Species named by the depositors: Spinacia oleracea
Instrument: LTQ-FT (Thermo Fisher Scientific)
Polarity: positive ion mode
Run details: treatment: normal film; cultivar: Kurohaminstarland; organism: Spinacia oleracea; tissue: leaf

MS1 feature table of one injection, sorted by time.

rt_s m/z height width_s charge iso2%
947 448.691 1.5e4 9 - -
947 614.276 1.3e4 13 - -
947 612.230 1.2e4 9 - -
947 552.852 1.1e4 17 - -
947 381.036 8.6e3 69 - -
949 691.044 1.3e4 19 - -
949 309.998 8.1e3 43 - -
953 614.237 1.2e4 22 - -
953 394.870 8.7e3 17 - -
953 425.242 7.6e3 30 - -
953 1381.991 7.6e3 9 - -
956 408.689 1.9e4 7 - -
956 921.346 8.0e3 11 - -
958 614.258 1.6e4 22 - -
958 552.835 1.4e4 18 - -
958 502.580 1.0e4 37 - -
958 1382.022 9.0e3 9 - -
966 350.117 1.9e4 19 1 -
966 612.230 1.3e4 9 - -
966 789.784 8.5e3 17 - -
968 434.725 2.5e4 8 2 -
968 552.853 1.0e4 9 - -
969 691.046 1.6e4 26 - -
969 236.184 1.5e4 17 - -
969 614.265 1.4e4 23 - -
969 789.764 1.2e4 19 - -
969 652.342 7.8e3 8 - -
969 561.895 7.6e3 8 - -
971 394.888 8.9e3 21 - -
971 521.873 7.6e3 9 - -
975 499.266 1.6e4 9 - -
977 499.065 1.5e4 9 - -
977 614.244 1.5e4 32 - -
977 552.823 1.2e4 11 - -
977 499.467 1.1e4 8 - -
977 502.566 1.0e4 36 - -
977 425.252 8.7e3 9 - -
977 460.687 8.2e3 21 - -
979 921.378 8.6e3 35 - -
979 1382.032 8.3e3 9 - -
979 651.253 7.6e3 9 - -
981 731.800 1.5e4 9 - -
981 541.484 1.4e4 8 - -
983 691.059 1.1e4 11 - -
983 789.782 8.5e3 11 - -
990 536.198 1.5e4 7 - -
990 236.184 1.4e4 24 - -
990 394.883 1.1e4 17 - -
990 425.257 9.4e3 22 - -
990 1105.639 9.0e3 13 - -
992 552.832 1.4e4 22 - -
994 717.253 2.3e4 7 2 -
994 691.035 1.6e4 24 - -
994 789.751 1.4e4 17 - -
994 502.576 1.0e4 15 - -
994 460.696 1.0e4 34 - -
994 921.371 1.0e4 22 - -
994 368.559 7.6e3 24 - -
998 551.353 1.2e4 77 - -
998 394.880 9.4e3 17 - -
1000 789.731 1.0e4 9 - -
1000 541.281 9.5e3 50 - -
1000 394.874 8.6e3 15 - -
1000 425.249 8.0e3 13 - -
1000 309.998 7.8e3 24 - -
1001 262.618 1.5e4 6 - -
1001 789.740 1.2e4 30 - -
1001 308.001 7.9e3 9 - -
1003 691.013 8.8e3 15 - -
1003 249.206 7.6e3 55 - -
1005 325.150 1.1e4 7 - -
1005 312.152 1.0e4 6 - -
1009 594.242 2.7e4 9 1 -
1009 1120.731 9.6e3 50 - -
1011 236.184 1.5e4 18 - -
1011 552.868 1.1e4 8 - -
1012 308.001 9.2e3 14 - -
1012 1382.102 8.3e3 16 - -
1012 471.854 7.9e3 9 - -
1012 502.609 7.8e3 10 - -
1014 460.716 1.2e4 18 - -
1014 504.722 1.0e4 8 - -
1014 312.156 7.9e3 14 - -
1016 298.097 1.9e4 7 - -
1016 786.166 1.8e4 9 - -
1016 394.901 1.3e4 16 - -
1016 425.276 1.2e4 16 - -
1016 805.854 1.1e4 9 - -
1016 393.586 1.0e4 7 - -
1017 699.745 2.4e4 7 2 -
1017 379.039 2.4e4 375 - -
1017 699.994 2.3e4 9 - -
1017 805.354 2.3e4 12 3 -
1017 805.521 2.2e4 10 - -
1017 699.494 1.6e4 9 1 -
1017 789.784 1.4e4 17 - -
1017 502.595 1.3e4 14 - -
1017 921.409 9.9e3 17 - -
1017 368.574 7.7e3 16 - -
1017 265.155 7.6e3 7 - -
1019 460.092 1.9e4 10 1 -
1019 1105.681 1.0e4 23 - -
1021 1118.726 3.1e4 137 - -
1021 386.202 2.8e4 7 - -
1021 413.142 2.4e4 9 - -
1021 445.135 1.1e4 7 - -
1021 460.710 9.6e3 18 - -
1021 805.186 8.8e3 21 - -
1021 995.002 8.6e3 7 - -
1021 552.266 8.2e3 7 - -
1023 691.062 1.8e4 25 - -
1024 802.688 1.5e4 16 3 -
1024 802.522 1.4e4 9 3 -
1024 552.858 1.3e4 21 - -
1024 614.287 1.3e4 9 - -
1026 308.001 8.6e3 9 - -
1028 789.767 1.1e4 34 - -
1028 803.189 1.0e4 13 - -
1028 493.156 8.0e3 7 - -
1030 552.840 1.2e4 11 - -
1030 1105.657 9.8e3 17 - -
1030 425.264 8.3e3 7 - -
1032 691.043 1.7e4 9 - -
1032 614.263 1.5e4 13 - -
1032 223.133 7.7e3 7 - -
1034 1123.681 1.2e4 32 - -
1037 339.129 1.6e4 8 - -
1037 691.027 1.5e4 13 - -
1037 614.248 1.5e4 14 - -
1037 789.741 1.1e4 9 - -
1037 356.156 9.6e3 9 - -
1039 656.544 2.3e4 12 1 -
1041 299.132 3.0e4 7 - -
1041 547.955 1.6e4 12 - -
1041 1105.610 1.5e4 13 - -
1041 552.825 1.3e4 13 - -
1041 921.353 1.2e4 9 - -
1041 394.877 1.2e4 14 - -
1041 460.691 1.1e4 31 - -
1041 308.001 1.0e4 54 - -
1041 425.252 1.0e4 27 - -
1041 548.121 9.2e3 10 - -
1041 381.036 8.1e3 18 - -
1043 811.920 3.0e4 398 - -
1043 547.288 2.9e4 10 2 -
1043 657.145 2.7e4 10 - -
1043 789.755 2.2e4 9 - -
1043 552.834 2.1e4 9 - -
1043 308.472 1.7e4 5 - -
1043 1382.034 1.7e4 20 - -
1043 394.885 1.5e4 21 - -
1043 460.698 1.5e4 17 - -
1043 502.569 1.3e4 14 - -
1043 359.735 1.1e4 7 - -
1043 425.255 1.0e4 14 - -
1043 368.560 1.0e4 21 - -
1043 149.231 1.0e4 7 - -
1043 469.354 7.8e3 12 - -
1046 691.055 1.8e4 10 - -
1046 614.273 1.6e4 10 - -
1046 552.847 1.4e4 12 - -
1046 789.774 1.3e4 8 - -
1046 425.273 9.3e3 8 - -
1046 460.712 8.6e3 5 - -
1048 708.650 3.1e4 7 - -
1048 425.268 9.9e3 16 - -
1048 394.894 9.6e3 12 - -
1050 350.117 1.9e4 39 - -
1051 691.040 3.0e4 17 - -
1051 614.262 2.8e4 14 - -
1051 552.838 2.5e4 15 - -
1051 445.213 7.6e3 10 - -
1053 206.100 3.0e4 8 - -
1053 502.581 2.0e4 10 - -
1053 394.889 1.9e4 9 - -
1053 425.262 1.8e4 19 - -
1053 1105.643 1.8e4 35 - -
1053 1305.788 1.7e4 7 1 -
1053 921.378 1.7e4 22 - -
1053 460.704 1.6e4 10 - -
1053 1382.057 1.5e4 22 - -
1053 368.563 1.3e4 10 - -
1053 813.371 9.5e3 7 - -
1053 102.548 8.1e3 7 - -
1053 345.527 8.0e3 26 - -
1053 188.070 7.6e3 7 - -
1055 691.028 2.2e4 8 - -
1055 552.825 1.9e4 5 - -
1055 394.878 1.2e4 8 - -
1055 394.881 1.2e4 37 - -
1055 368.555 8.0e3 28 - -
1056 791.394 1.9e4 15 1 -
1056 573.266 1.7e4 7 - -
1056 614.245 1.5e4 8 - -
1058 791.895 2.9e4 8 - -
1058 737.241 1.6e4 9 - -
1058 711.137 1.3e4 7 - -
1058 711.538 8.3e3 7 - -
1058 539.590 7.7e3 26 - -
1060 389.108 2.3e4 10 - -
